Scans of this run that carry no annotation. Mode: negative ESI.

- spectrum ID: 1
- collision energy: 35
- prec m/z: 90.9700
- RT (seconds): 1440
# ProductMz	norm. int.
50.0024	27
64.0054	1
64.0181	4
65.0134	3
72.0893	1
74.9896	10
87.9642	1
90.9701	100

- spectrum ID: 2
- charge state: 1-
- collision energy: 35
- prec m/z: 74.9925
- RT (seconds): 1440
# ProductMz	norm. int.
57.9923	2
72.9918	2
74.9926	100

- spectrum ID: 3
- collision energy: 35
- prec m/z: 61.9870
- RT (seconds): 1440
# ProductMz	norm. int.
60.9919	1
61.9871	100
61.9952	79

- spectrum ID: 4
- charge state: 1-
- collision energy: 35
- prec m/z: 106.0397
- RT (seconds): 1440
# ProductMz	norm. int.
62.0811	1
64.0181	11
65.0133	15
65.9972	2
79.0290	2
106.0399	100

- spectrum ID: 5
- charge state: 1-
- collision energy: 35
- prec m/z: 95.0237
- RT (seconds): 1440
# ProductMz	norm. int.
50.0024	4
67.0289	4
68.0130	22
76.9688	100
78.9177	9
95.0238	32

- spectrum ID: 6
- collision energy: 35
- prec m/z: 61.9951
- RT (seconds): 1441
# ProductMz	norm. int.
60.9919	1
61.9871	100
61.9952	73

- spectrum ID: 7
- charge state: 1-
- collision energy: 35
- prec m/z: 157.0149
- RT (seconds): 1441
# ProductMz	norm. int.
65.0133	14
74.9925	8
78.9721	5
79.9799	5
89.0133	8
90.9701	78
91.0289	5
92.0493	14
93.0526	59
115.0289	11
116.0242	4
130.0399	41
157.0151	100

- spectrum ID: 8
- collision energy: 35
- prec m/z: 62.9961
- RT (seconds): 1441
# ProductMz	norm. int.
62.9961	100

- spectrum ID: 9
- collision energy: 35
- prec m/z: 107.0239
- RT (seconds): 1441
# ProductMz	norm. int.
64.0055	9
65.0133	100
65.9973	32
66.0085	6
107.0239	21

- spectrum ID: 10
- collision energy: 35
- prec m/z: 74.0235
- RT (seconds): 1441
# ProductMz	norm. int.
57.9922	95
59.0127	3
59.9840	11
74.0235	100

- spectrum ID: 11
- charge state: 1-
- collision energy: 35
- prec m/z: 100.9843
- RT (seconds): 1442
# ProductMz	norm. int.
56.9946	22
57.0082	6
57.0334	10
57.9922	21
58.0286	100
59.0126	11
59.0238	12
59.0319	5
60.9919	15
73.0283	11
73.0396	21
74.0235	9
74.9925	8
83.0238	29

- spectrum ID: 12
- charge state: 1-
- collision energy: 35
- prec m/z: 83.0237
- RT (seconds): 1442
# ProductMz	norm. int.
65.0133	4
65.9973	2
68.0004	2
83.0238	100

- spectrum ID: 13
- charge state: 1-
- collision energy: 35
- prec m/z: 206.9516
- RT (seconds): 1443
# ProductMz	norm. int.
65.9973	3
82.0398	1
95.0239	2
97.0393	1
109.0395	2
121.0396	1
132.9833	7
137.0346	1
150.0300	2
162.0301	1
166.0613	1
180.0407	2
180.0773	2
206.9518	100

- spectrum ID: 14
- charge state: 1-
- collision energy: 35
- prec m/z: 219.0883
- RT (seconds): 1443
# ProductMz	norm. int.
65.9974	51
81.0446	42
91.0290	42
109.0396	43
119.0242	39
121.0397	48
134.0350	48
136.0507	43
148.0507	48
149.0347	43
162.0667	42
192.0408	41
192.0775	68
219.0882	100

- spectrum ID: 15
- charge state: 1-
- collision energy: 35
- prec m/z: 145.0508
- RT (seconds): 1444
# ProductMz	norm. int.
64.0180	5
65.0133	11
65.9973	6
77.0133	14
78.9176	3
90.0085	5
91.0289	10
92.0241	4
104.0243	6
105.0320	6
118.0399	100
119.0239	6
145.0510	63

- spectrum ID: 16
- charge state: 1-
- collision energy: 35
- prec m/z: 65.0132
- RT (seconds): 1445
# ProductMz	norm. int.
64.0055	4
65.0133	100

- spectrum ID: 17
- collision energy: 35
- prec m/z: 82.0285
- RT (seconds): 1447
# ProductMz	norm. int.
55.0177	2
64.0180	4
65.9973	9
66.0085	2
82.0286	100

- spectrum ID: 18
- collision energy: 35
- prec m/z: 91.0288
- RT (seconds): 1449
# ProductMz	norm. int.
50.0024	20
58.9576	1
63.8951	1
64.0055	1
64.0179	5
65.0133	2
74.9896	6
91.0289	100

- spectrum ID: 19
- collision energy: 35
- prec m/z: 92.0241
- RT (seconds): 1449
# ProductMz	norm. int.
65.0133	100
92.0241	40

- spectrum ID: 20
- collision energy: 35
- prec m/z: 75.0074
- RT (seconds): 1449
# ProductMz	norm. int.
57.9922	5
72.9919	6
75.0075	100

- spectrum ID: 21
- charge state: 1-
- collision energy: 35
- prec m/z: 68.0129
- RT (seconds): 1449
# ProductMz	norm. int.
50.0024	34
65.9973	3
68.0129	100

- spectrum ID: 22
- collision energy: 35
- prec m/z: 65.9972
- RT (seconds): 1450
# ProductMz	norm. int.
65.9973	94
66.0085	100
66.0337	1

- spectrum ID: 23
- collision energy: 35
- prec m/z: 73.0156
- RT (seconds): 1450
# ProductMz	norm. int.
51.9373	1
53.1965	2
53.2400	2
55.1651	2
55.1980	2
56.4463	2
57.9923	8
59.5193	2
59.6954	3
60.6385	2
68.0186	2
68.2928	2
70.1748	1
73.0157	100

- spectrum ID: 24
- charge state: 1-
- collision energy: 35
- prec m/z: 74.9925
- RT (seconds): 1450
# ProductMz	norm. int.
57.9922	2
72.9918	2
74.9925	100

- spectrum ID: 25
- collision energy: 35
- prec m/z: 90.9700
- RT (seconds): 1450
# ProductMz	norm. int.
50.0024	30
64.0180	6
64.9081	1
65.0132	3
74.9895	7
90.9701	100

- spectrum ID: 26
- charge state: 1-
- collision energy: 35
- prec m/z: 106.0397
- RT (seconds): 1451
# ProductMz	norm. int.
64.0180	10
65.0133	15
65.9972	2
79.0288	1
106.0398	100

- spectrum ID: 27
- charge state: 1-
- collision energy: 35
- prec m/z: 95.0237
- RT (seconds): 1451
# ProductMz	norm. int.
50.0024	5
67.0289	5
68.0129	31
76.9688	100
78.9176	13
95.0238	42

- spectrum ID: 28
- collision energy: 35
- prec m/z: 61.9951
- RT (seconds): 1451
# ProductMz	norm. int.
60.9919	1
61.9871	100
61.9952	77

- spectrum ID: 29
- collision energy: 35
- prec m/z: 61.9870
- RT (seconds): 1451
# ProductMz	norm. int.
60.9919	1
61.9871	100
61.9952	64

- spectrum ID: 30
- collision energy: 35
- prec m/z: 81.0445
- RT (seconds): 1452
# ProductMz	norm. int.
64.0180	5
65.0133	18
81.0445	100

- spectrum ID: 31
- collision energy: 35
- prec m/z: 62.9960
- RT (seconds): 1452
# ProductMz	norm. int.
60.9919	1
62.9961	100

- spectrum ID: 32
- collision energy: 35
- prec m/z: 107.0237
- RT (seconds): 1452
# ProductMz	norm. int.
64.0055	10
65.0133	100
65.9973	35
66.0085	5
107.0239	20

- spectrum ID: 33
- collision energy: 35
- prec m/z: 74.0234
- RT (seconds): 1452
# ProductMz	norm. int.
57.9922	95
59.9841	10
74.0235	100

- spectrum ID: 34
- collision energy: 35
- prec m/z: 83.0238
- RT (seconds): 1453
# ProductMz	norm. int.
65.0133	5
65.9973	1
68.0004	2
83.0238	100

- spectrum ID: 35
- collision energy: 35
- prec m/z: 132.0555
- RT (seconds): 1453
# ProductMz	norm. int.
50.0023	7
58.0286	4
59.0126	10
64.0180	9
65.0133	22
67.0289	65
74.0235	3
74.9926	5
77.0133	15
81.0445	19
89.9796	4
91.0289	100
105.0446	30
132.0556	91

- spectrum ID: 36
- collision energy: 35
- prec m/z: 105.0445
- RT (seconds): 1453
# ProductMz	norm. int.
64.0180	24
65.0132	4
72.9918	1
75.0075	1
78.0336	2
105.0445	100

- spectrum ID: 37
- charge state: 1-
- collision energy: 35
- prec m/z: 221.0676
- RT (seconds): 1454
# ProductMz	norm. int.
65.0132	26
65.9972	53
68.0129	28
74.9925	100
82.0397	29
95.0237	33
109.0396	54
121.0394	26
125.0345	31
134.0346	35
137.0343	30
164.0455	33
194.0561	46
221.0677	57

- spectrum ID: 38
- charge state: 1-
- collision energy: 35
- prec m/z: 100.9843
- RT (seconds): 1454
# ProductMz	norm. int.
56.9945	57
57.0081	9
57.0334	10
57.9922	32
58.0286	100
59.0239	15
59.0320	9
60.9918	37
72.9918	7
73.0283	18
73.0395	20
74.0235	17
74.9925	9
83.0237	23

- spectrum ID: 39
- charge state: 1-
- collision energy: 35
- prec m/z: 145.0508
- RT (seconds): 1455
# ProductMz	norm. int.
64.0180	3
65.0133	13
65.9972	8
77.0132	13
78.9175	5
90.0084	6
91.0288	6
92.0242	4
101.0595	4
104.0241	8
105.0320	6
118.0399	100
119.0239	6
145.0509	63

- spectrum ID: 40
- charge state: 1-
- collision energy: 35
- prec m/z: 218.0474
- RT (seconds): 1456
# ProductMz	norm. int.
65.0133	52
65.9973	92
82.0398	59
95.0239	41
109.0395	43
121.0396	46
122.0349	54
134.0350	86
135.0190	53
136.0506	45
148.0507	96
149.0347	43
175.0619	46
191.0567	100

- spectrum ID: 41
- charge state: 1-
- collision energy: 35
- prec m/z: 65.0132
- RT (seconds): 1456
# ProductMz	norm. int.
64.0055	4
65.0133	100

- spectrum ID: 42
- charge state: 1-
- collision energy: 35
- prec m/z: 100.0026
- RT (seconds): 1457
# ProductMz	norm. int.
58.0286	83
59.0126	4
72.9918	58
82.0286	3
100.0027	100

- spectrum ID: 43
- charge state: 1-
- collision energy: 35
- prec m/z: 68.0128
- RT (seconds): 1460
# ProductMz	norm. int.
50.0024	34
65.9973	3
68.0129	100

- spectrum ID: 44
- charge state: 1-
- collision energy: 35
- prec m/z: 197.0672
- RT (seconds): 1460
# ProductMz	norm. int.
65.0133	5
65.9973	5
74.9925	14
78.9176	20
80.9156	20
82.0398	7
90.9701	79
95.0238	7
98.0234	5
143.0241	5
154.0612	5
156.9422	100
170.0351	12
170.0717	6

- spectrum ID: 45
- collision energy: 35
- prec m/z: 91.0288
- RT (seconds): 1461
# ProductMz	norm. int.
50.0024	20
55.9672	1
64.0053	1
64.0180	5
65.0132	2
74.9895	5
88.0927	1
91.0289	100

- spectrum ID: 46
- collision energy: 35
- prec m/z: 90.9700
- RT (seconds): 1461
# ProductMz	norm. int.
50.0024	39
64.0180	8
65.0133	3
74.9895	10
76.9099	1
90.9701	100

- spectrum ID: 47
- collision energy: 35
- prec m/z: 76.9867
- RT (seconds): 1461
# ProductMz	norm. int.
59.9841	100
76.9868	5
76.9901	8

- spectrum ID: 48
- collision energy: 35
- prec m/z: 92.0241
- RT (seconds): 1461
# ProductMz	norm. int.
50.0024	4
65.0133	100
92.0242	37

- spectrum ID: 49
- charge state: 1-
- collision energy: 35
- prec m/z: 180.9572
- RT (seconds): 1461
# ProductMz	norm. int.
74.9925	100
140.9645	47
158.9752	14
180.9572	4

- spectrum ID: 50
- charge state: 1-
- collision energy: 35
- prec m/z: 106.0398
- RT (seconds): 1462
# ProductMz	norm. int.
64.0180	10
65.0133	15
65.9972	2
79.0289	1
106.0398	100

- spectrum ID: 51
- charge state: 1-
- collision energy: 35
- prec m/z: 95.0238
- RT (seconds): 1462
# ProductMz	norm. int.
50.0024	6
65.9973	3
67.0290	7
68.0130	37
76.9688	100
78.9176	13
95.0238	50

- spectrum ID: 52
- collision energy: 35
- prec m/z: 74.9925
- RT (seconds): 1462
# ProductMz	norm. int.
57.9922	3
72.9919	3
74.9925	100

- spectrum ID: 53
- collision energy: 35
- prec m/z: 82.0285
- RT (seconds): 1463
# ProductMz	norm. int.
55.0177	2
64.0180	5
65.9973	8
66.0085	2
82.0286	100

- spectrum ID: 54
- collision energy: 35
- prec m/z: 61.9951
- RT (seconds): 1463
# ProductMz	norm. int.
60.9919	1
61.9871	100
61.9952	77

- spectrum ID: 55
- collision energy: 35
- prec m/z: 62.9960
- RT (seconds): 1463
# ProductMz	norm. int.
62.9961	100

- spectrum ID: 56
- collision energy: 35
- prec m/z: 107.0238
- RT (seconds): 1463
# ProductMz	norm. int.
64.0055	11
65.0133	100
65.9973	42
66.0086	6
107.0240	20

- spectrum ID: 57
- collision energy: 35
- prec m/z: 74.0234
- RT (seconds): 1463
# ProductMz	norm. int.
57.9922	91
59.9841	10
74.0235	100

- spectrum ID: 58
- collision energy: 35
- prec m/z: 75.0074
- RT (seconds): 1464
# ProductMz	norm. int.
57.9922	5
72.9919	7
75.0075	100

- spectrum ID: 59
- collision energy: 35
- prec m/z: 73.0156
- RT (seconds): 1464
# ProductMz	norm. int.
52.5031	1
55.0252	1
57.9922	9
59.3769	1
59.4641	2
61.7756	2
73.0157	100

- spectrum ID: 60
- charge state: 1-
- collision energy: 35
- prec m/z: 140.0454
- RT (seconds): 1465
# ProductMz	norm. int.
74.9926	100
82.0398	47
83.0239	21
97.0396	6
98.0235	7
98.0347	8
110.0348	3
140.0455	16

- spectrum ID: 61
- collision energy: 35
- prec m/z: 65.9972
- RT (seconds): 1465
# ProductMz	norm. int.
65.9973	96
66.0085	100
66.0337	1

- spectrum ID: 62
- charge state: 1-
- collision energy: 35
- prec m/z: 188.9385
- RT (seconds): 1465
# ProductMz	norm. int.
56.9945	84
59.9841	15
65.0133	15
65.9973	17
74.9925	11
91.0289	11
105.0444	11
106.0398	12
121.0397	10
148.0507	25
148.9608	70
162.0301	18
162.0663	23
188.9386	100

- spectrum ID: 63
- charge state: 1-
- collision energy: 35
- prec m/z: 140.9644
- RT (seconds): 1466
# ProductMz	norm. int.
74.9926	100

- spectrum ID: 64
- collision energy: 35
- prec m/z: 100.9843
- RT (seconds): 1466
# ProductMz	norm. int.
56.9946	100
57.0335	7
58.0287	23
59.0571	6
60.9919	51
74.9927	8
83.0240	9

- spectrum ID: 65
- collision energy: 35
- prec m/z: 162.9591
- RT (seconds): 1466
# ProductMz	norm. int.
56.9946	100
65.9973	3
82.0399	8
121.0397	4
121.0509	7
122.9665	58
136.0506	6
140.9772	38
162.9593	15

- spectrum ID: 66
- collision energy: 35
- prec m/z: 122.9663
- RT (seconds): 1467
# ProductMz	norm. int.
56.9946	100
58.0287	8
59.9840	27
65.0133	53
65.9974	13
66.0086	10
66.0337	8
67.0290	9
68.0130	13
79.0290	12
81.0446	48
82.0285	17
95.0239	12
96.0079	20

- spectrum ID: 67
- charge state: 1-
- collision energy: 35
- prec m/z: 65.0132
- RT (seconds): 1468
# ProductMz	norm. int.
64.0055	5
65.0133	100

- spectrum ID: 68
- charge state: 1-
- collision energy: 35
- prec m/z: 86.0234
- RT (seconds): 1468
# ProductMz	norm. int.
56.0129	1
57.9922	4
58.0048	1
58.0286	4
59.0126	2
68.0129	3
69.9542	1
86.0235	100

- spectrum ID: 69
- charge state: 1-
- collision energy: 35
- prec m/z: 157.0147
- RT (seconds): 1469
# ProductMz	norm. int.
90.9701	100
92.0493	3
93.0527	12
130.0399	7
157.0152	20

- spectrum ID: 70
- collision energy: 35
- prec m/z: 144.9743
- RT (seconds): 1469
# ProductMz	norm. int.
56.9945	13
62.0300	3
65.0133	10
77.0132	12
78.9177	4
80.9156	6
91.0284	4
104.0241	11
105.0319	8
112.9195	3
118.0399	100

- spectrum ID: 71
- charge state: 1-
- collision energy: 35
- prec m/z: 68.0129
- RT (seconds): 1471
# ProductMz	norm. int.
50.0024	36
65.9973	3
68.0129	100

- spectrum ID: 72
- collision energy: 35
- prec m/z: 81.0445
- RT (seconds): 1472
# ProductMz	norm. int.
64.0180	6
65.0133	17
81.0446	100

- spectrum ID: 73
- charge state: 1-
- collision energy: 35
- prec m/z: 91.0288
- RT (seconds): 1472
# ProductMz	norm. int.
50.0024	24
64.0180	4
65.0133	3
74.9895	5
91.0289	100

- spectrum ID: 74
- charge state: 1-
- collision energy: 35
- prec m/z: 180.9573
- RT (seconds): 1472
# ProductMz	norm. int.
74.9925	100
140.9645	49
158.9752	15
180.9573	6

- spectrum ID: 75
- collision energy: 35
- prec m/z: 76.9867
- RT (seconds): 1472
# ProductMz	norm. int.
59.9840	100
76.9868	5
76.9901	5

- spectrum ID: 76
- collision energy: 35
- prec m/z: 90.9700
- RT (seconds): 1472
# ProductMz	norm. int.
50.0024	59
64.0054	2
64.0180	10
65.0133	7
74.9895	14
90.9701	100

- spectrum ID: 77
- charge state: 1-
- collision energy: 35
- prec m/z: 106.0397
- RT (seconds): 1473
# ProductMz	norm. int.
64.0180	10
65.0133	16
65.9973	2
79.0290	1
106.0398	100

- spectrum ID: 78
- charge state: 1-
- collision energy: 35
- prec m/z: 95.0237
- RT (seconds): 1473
# ProductMz	norm. int.
50.0024	5
67.0289	7
68.0129	37
76.9688	100
78.9176	15
95.0238	53

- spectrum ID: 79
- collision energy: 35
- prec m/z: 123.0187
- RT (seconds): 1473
# ProductMz	norm. int.
56.9946	100
58.0287	4
59.9840	36
64.0181	4
65.0132	19
65.9972	5
66.0085	6
68.0130	6
79.0289	4
81.0445	23
82.0286	8
95.0238	6
96.0077	7
123.0189	27

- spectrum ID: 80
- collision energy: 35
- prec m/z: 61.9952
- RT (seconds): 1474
# ProductMz	norm. int.
60.9919	1
61.9871	100
61.9952	95

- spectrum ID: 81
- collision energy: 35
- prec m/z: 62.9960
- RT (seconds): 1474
# ProductMz	norm. int.
62.9961	100

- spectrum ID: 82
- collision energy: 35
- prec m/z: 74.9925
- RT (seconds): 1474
# ProductMz	norm. int.
57.9922	5
59.9662	1
72.9919	7
74.9926	100

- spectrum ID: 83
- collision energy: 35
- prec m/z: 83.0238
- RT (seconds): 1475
# ProductMz	norm. int.
65.0132	5
65.9973	2
68.0003	3
83.0238	100

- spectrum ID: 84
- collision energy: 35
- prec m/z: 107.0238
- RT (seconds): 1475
# ProductMz	norm. int.
64.0054	9
65.0133	100
65.9973	44
107.0239	22

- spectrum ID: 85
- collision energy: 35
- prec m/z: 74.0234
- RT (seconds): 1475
# ProductMz	norm. int.
57.9922	94
59.0126	3
59.9841	10
74.0235	100

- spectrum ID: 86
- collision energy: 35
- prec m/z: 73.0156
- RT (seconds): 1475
# ProductMz	norm. int.
56.0130	2
57.4877	2
57.9923	10
59.7533	2
59.7596	2
62.0095	2
64.4754	2
73.0157	100

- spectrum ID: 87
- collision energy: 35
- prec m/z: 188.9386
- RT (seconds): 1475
# ProductMz	norm. int.
56.9946	86
59.9841	13
162.0299	3
162.9592	5
188.9387	100

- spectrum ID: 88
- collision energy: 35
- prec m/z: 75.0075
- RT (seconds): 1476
# ProductMz	norm. int.
57.9922	4
58.9955	1
72.9919	6
75.0075	100

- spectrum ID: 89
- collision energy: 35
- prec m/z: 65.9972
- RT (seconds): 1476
# ProductMz	norm. int.
65.9973	100
66.0085	96
66.0336	1

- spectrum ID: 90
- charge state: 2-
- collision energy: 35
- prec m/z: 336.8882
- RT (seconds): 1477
# ProductMz	norm. int.
140.9645	27
188.9386	66
190.9429	23
206.9493	23
208.9536	9
246.9296	100
247.9312	9
294.9034	29
296.9077	40
312.9141	19
314.9185	18
336.8872	17
358.9085	14
400.8677	69

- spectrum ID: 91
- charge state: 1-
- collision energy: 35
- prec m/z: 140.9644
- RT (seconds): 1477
# ProductMz	norm. int.
74.9926	100

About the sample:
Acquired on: Q Exactive
Latitude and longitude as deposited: 48.15 N, 123.01 W
Material: marine particulate matter on filter
Time: 24 hours
Method: HILIC negative mode DDA
Dose: 90 nM
Treatment: 13C7,15N-labelled homarine
Setting: Puget Sound seawater, 8 m depth, summer
Title: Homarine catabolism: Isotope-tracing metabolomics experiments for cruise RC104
